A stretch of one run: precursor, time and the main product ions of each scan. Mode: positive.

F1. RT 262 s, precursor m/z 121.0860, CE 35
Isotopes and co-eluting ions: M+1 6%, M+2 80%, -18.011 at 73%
m/z 66.9235, 60; 80.0498, 100; 81.0629, 48; 90.8768, 44; 103.0545, 88; 104.0580, 90; 106.9733, 56; 121.0847, 94

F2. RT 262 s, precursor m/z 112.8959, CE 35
m/z 83.0075, 35; 91.1096, 36; 95.0243, 39; 112.8961, 100

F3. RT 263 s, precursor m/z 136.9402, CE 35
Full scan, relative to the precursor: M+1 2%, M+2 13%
m/z 78.0306, 31; 81.0701, 68; 94.0404, 61; 110.0352, 89; 119.0356, 100; 123.9853, 33

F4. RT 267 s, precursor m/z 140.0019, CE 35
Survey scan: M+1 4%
m/z 63.5110, 53; 67.8157, 70; 69.0340, 100; 72.2401, 57; 111.7345, 60; 135.8941, 60

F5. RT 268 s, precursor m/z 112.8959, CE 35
m/z 57.7822, 28; 60.4123, 28; 68.5932, 24; 94.1647, 28; 112.8961, 100

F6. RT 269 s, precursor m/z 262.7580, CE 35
m/z 59.0494, 23; 112.8963, 100; 114.8938, 62; 253.9879, 8

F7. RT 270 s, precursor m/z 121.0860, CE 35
m/z 80.0498, 90; 88.0785, 35; 89.0004, 29; 95.0496, 36; 98.8737, 28; 103.0547, 54; 104.0580, 68; 117.0530, 25; 121.0844, 100

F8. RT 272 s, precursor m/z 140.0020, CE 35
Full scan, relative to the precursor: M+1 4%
m/z 56.3433, 72; 58.4459, 82; 60.0655, 89; 60.5799, 78; 64.1649, 83; 86.9166, 99; 93.6474, 100; 127.7837, 84

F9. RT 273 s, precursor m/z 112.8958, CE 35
m/z 62.9583, 45; 112.8962, 100

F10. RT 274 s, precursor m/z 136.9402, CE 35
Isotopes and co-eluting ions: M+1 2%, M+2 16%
m/z 89.9804, 31; 94.0402, 43; 110.0352, 88; 119.0356, 100

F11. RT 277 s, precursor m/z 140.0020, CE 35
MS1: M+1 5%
m/z 56.9363, 56; 61.0227, 53; 62.0509, 66; 69.0336, 100; 77.9762, 62

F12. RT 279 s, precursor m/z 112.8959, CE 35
m/z 69.0449, 36; 95.0244, 41; 99.9244, 39; 112.8961, 100

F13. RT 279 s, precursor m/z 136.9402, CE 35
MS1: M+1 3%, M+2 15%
m/z 57.9847, 30; 57.9863, 32; 81.0702, 40; 107.0702, 28; 110.0351, 37; 119.0356, 100

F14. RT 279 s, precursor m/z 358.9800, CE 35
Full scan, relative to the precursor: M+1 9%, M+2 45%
m/z 59.9905, 20; 88.0219, 60; 116.0534, 100; 229.9736, 13; 235.2559, 7; 358.9817, 57

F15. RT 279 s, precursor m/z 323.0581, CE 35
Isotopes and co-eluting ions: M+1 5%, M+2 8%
m/z 57.0701, 14; 89.0600, 16; 112.8960, 18; 114.0800, 13; 114.8934, 12; 125.0768, 12; 190.0133, 19; 299.7327, 13; 321.0721, 16; 323.0595, 100

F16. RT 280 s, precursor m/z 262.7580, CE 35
m/z 59.0493, 68; 61.0550, 17; 66.0650, 16; 68.0708, 14; 74.0661, 15; 112.8962, 100; 113.8503, 14; 114.8933, 59; 116.9678, 19; 235.7798, 14

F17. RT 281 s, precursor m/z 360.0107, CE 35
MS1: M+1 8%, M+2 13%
m/z 54.0388, 17; 88.0220, 24; 95.9690, 15; 116.0531, 33; 122.8774, 16; 163.0755, 23; 213.7808, 18; 227.9693, 32; 350.7574, 17; 360.0124, 100

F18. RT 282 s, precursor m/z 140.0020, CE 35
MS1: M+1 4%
m/z 50.8483, 100; 52.0268, 93; 54.1672, 89; 65.6919, 99; 70.7700, 94; 120.1677, 100

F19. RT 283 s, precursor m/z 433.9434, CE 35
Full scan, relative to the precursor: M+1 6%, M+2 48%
m/z 58.0006, 10; 82.1159, 9; 119.0861, 11; 120.0894, 9; 163.8409, 12; 243.8798, 10; 261.0719, 12; 360.0117, 100

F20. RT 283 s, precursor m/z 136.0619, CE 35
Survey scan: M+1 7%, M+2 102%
m/z 119.0355, 20; 136.0624, 100

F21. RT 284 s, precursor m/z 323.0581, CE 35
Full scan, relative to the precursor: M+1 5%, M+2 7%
m/z 89.0601, 15; 121.0072, 7; 122.8900, 8; 140.9683, 7; 165.1442, 6; 190.0131, 18; 289.7201, 7; 295.1224, 6; 319.9927, 7; 323.0591, 100

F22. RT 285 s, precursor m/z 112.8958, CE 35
m/z 70.0653, 100; 112.8958, 86

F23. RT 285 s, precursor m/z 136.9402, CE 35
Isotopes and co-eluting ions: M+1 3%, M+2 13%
m/z 52.9147, 32; 81.0701, 49; 110.0354, 100; 119.0357, 65; 121.0884, 35

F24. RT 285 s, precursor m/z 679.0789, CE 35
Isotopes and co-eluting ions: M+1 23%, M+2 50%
m/z 112.8962, 41; 322.0561, 32; 360.0121, 100

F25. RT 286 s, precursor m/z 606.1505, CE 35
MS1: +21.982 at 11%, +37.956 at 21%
m/z 190.0129, 5; 322.0560, 100; 323.0594, 59

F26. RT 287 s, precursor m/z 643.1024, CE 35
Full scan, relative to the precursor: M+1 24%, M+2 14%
m/z 227.9692, 6; 360.0121, 100

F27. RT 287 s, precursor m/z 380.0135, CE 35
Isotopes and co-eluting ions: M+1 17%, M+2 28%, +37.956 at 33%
m/z 65.0515, 12; 96.9221, 29; 149.9745, 16; 149.9841, 25; 150.0010, 17; 174.0391, 29; 322.0558, 100; 344.0385, 26

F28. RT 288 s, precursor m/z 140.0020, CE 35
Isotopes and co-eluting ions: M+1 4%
m/z 51.2811, 75; 54.3775, 85; 58.6050, 76; 59.3956, 75; 60.4286, 77; 69.0336, 100; 83.7552, 84; 84.5727, 76; 106.0476, 74; 115.4406, 89

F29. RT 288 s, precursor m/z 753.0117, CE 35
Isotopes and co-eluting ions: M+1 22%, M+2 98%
m/z 157.9991, 4; 190.0135, 5; 322.0561, 100; 360.0124, 53; 426.9566, 4; 433.9449, 33; 617.2006, 5; 681.0620, 13

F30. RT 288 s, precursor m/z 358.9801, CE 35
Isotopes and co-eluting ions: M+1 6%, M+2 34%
m/z 53.9807, 9; 59.9906, 14; 88.0221, 52; 116.0534, 100; 197.2088, 8; 212.0013, 9; 221.1870, 9; 229.9738, 24; 255.1151, 9; 358.9810, 61

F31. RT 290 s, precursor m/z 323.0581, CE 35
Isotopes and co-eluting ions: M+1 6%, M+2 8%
m/z 80.9324, 7; 89.0603, 11; 133.9261, 7; 190.0133, 21; 191.0170, 10; 218.2599, 7; 272.8300, 8; 320.9316, 9; 321.3114, 9; 323.0596, 100

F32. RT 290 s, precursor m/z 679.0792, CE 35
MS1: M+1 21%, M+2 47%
m/z 112.8962, 41; 322.0560, 32; 360.0120, 100

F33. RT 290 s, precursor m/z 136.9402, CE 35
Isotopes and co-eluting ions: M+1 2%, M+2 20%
m/z 81.0702, 100; 91.8853, 36; 92.0246, 38; 110.0354, 56; 119.0360, 90

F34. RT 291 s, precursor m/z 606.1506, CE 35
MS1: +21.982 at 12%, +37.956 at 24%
m/z 190.0133, 5; 322.0560, 100; 323.0593, 52

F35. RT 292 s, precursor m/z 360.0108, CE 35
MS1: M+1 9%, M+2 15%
m/z 56.0534, 9; 86.0967, 12; 106.9511, 9; 117.0571, 8; 172.7861, 10; 241.2437, 9; 254.1230, 9; 271.8406, 8; 307.3273, 10; 360.0115, 100

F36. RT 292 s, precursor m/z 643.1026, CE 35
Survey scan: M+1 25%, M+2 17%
m/z 227.9692, 6; 360.0120, 100

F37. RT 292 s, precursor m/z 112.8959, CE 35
m/z 52.1551, 67; 60.2805, 66; 60.7877, 65; 83.6367, 58; 88.8246, 55; 90.5475, 68; 92.3811, 60; 99.6733, 61; 109.1907, 59; 112.8961, 100

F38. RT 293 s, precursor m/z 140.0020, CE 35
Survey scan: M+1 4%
m/z 69.0338, 99; 94.8616, 77; 118.1413, 84; 124.9972, 100

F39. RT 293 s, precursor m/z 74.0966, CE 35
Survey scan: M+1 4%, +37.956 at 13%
m/z 51.0089, 6; 74.0968, 100

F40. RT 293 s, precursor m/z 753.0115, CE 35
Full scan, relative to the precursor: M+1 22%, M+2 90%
m/z 112.8963, 5; 190.0131, 4; 322.0561, 100; 360.0121, 53; 433.9448, 24; 681.0609, 13

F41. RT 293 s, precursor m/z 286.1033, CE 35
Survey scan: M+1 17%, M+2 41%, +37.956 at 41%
m/z 135.0307, 8; 152.0573, 100; 153.0540, 12; 153.0607, 38; 154.0629, 17; 156.0523, 6

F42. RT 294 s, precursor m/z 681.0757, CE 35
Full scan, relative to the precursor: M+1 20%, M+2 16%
m/z 112.8960, 9; 114.8936, 28; 322.0556, 31; 324.0541, 7; 360.0121, 100; 362.0108, 36; 439.2049, 5; 495.2681, 9; 496.2714, 6; 663.4574, 7

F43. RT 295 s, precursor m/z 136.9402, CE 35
m/z 81.0702, 46; 94.0401, 39; 95.0240, 32; 110.0353, 50; 112.1044, 28; 119.0357, 100

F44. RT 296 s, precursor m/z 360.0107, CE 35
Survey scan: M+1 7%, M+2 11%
m/z 66.0703, 9; 68.8921, 9; 88.0218, 16; 116.0531, 14; 150.8174, 11; 176.0625, 10; 201.1242, 24; 204.0313, 10; 235.2460, 11; 360.0118, 100

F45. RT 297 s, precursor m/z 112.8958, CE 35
m/z 58.0400, 38; 62.8888, 45; 75.1098, 40; 100.0265, 35; 110.9685, 42; 112.8961, 100

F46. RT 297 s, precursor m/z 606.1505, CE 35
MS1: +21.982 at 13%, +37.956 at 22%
m/z 112.8960, 16; 114.8932, 13; 283.9712, 8; 322.0560, 100; 323.0591, 60; 340.1805, 9; 360.0126, 11; 451.4434, 12; 478.8582, 9; 559.9830, 9

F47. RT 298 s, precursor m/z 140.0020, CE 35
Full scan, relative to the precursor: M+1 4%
m/z 50.5523, 89; 51.0860, 87; 51.2446, 85; 53.3151, 80; 58.0335, 81; 69.0339, 100; 89.2924, 83; 103.0350, 80; 103.7827, 94; 125.2500, 83

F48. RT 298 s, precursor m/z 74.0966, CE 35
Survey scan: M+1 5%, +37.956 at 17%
m/z 55.0864, 7; 74.0969, 100

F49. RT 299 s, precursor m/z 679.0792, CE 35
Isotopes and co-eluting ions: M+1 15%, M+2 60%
m/z 104.0894, 17; 112.8961, 54; 147.0985, 17; 236.0847, 17; 314.1921, 16; 329.2137, 17; 360.0120, 100; 450.6742, 17; 617.1917, 16; 676.9547, 18

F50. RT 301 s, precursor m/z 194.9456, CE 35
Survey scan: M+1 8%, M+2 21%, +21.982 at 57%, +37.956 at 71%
m/z 59.0494, 38; 71.9521, 48; 95.0499, 35; 107.0495, 50; 135.0445, 100; 151.0252, 35; 172.1710, 38

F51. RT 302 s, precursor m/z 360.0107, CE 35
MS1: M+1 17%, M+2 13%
m/z 86.0967, 68; 112.9682, 23; 116.0532, 53; 144.9152, 24; 163.0757, 26; 201.1239, 100; 223.1807, 24; 231.7622, 25; 356.9083, 25; 360.0119, 29

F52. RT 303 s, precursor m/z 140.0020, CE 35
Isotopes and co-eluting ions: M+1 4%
m/z 55.6803, 75; 76.2492, 100; 99.7138, 88; 111.9053, 90; 138.0376, 92

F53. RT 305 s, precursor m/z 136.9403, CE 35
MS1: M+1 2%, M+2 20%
m/z 65.0904, 36; 70.9651, 41; 77.9659, 34; 81.0702, 46; 92.0246, 40; 110.0353, 53; 119.0357, 100

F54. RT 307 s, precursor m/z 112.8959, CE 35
m/z 66.9354, 24; 68.9809, 20; 74.9966, 21; 112.8960, 100

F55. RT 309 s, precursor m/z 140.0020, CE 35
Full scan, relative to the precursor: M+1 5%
m/z 51.2311, 100; 53.2998, 98; 53.9524, 80; 74.2275, 84; 93.3385, 89; 100.7190, 82; 104.1778, 77; 107.4357, 81; 125.6086, 96

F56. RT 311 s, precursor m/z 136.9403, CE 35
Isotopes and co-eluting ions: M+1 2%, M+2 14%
m/z 81.0701, 42; 94.0403, 69; 95.0858, 46; 102.0554, 31; 110.0351, 100; 119.0355, 100

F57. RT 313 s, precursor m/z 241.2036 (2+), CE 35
m/z 58.0655, 100; 81.0701, 25; 98.9759, 100; 116.9865, 42; 123.1171, 27; 140.0023, 20; 173.5349, 12; 177.0074, 22; 241.2042, 30; 342.2649, 45

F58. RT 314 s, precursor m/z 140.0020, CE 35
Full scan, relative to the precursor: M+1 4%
m/z 56.9462, 41; 69.0338, 100; 109.8963, 52

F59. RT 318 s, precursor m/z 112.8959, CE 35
m/z 62.8962, 20; 70.0422, 19; 70.0584, 17; 84.0812, 20; 112.8964, 100

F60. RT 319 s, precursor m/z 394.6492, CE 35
m/z 68.9206, 7; 112.8963, 100; 114.8934, 32; 141.1357, 8; 149.9994, 8; 150.0075, 9; 153.1319, 8; 189.7853, 8; 277.7498, 7; 377.2632, 20

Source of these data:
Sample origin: Vibrio cholerae
MS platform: Thermo Fusion Orbitrap
Material: bacterial cells
Strain: N16961 background
Method: hilic pos
This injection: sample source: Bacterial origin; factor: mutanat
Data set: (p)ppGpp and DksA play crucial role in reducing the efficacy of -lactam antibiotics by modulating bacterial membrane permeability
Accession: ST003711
